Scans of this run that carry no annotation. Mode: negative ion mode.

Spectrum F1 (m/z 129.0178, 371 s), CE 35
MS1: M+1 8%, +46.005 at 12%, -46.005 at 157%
dominant [over 50%]: [58.992 67.018 68.994]
major [20 to 50%]: [57.033]
minor [5 to 20%]: [83.013 83.049 85.028 99.007 111.044 129.018]

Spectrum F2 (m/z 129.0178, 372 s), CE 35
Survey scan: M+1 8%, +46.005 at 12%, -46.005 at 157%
dominant [over 50%]: [87.044]
major [20 to 50%]: [59.013 85.028 89.013 115.873]
minor [5 to 20%]: [67.021]

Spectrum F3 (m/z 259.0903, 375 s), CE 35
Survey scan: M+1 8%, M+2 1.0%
dominant [over 50%]: [118.050]
minor [5 to 20%]: [72.008 74.023]

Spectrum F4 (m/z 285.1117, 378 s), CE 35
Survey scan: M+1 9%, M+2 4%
dominant [over 50%]: [124.006]
trace [up to 5%]: [79.956]

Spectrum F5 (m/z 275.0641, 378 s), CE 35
dominant [over 50%]: [118.050 124.006]
major [20 to 50%]: [126.002]
minor [5 to 20%]: [72.008 87.032 239.999]

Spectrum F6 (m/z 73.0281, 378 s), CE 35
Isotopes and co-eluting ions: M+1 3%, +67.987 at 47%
dominant [over 50%]: [73.028]
minor [5 to 20%]: [54.030 57.794]

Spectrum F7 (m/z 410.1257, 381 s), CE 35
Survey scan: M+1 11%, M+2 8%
dominant [over 50%]: [124.006]
trace [up to 5%]: [79.956 126.002]

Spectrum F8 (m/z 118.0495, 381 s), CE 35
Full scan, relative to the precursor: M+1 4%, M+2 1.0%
dominant [over 50%]: [72.008 74.023]
major [20 to 50%]: [118.050]

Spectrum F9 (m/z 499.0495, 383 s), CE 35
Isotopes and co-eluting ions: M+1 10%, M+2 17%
dominant [over 50%]: [124.006]

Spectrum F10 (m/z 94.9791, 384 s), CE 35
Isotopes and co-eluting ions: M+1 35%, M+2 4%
dominant [over 50%]: [76.969 94.979]
trace [up to 5%]: [79.956]

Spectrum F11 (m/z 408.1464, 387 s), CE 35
dominant [over 50%]: [124.006]
trace [up to 5%]: [58.947 185.788 246.843 269.945]

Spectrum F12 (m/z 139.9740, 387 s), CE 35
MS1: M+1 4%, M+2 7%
dominant [over 50%]: [97.003]
major [20 to 50%]: [60.992 73.028 95.984 113.934]
minor [5 to 20%]: [78.958]

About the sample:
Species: Mus musculus
Mass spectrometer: Thermo Q Exactive Orbitrap
Preparation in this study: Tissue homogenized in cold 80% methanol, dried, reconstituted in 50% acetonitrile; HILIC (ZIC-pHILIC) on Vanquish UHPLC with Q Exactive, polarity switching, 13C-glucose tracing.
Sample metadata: method: HILIC, polarity switching, 13C-glucose tracing; genotype: wild type; material: placenta; chromatography: HILIC; SeQuant ZIC-HILIC (150 x 2.1mm,5um)
Project: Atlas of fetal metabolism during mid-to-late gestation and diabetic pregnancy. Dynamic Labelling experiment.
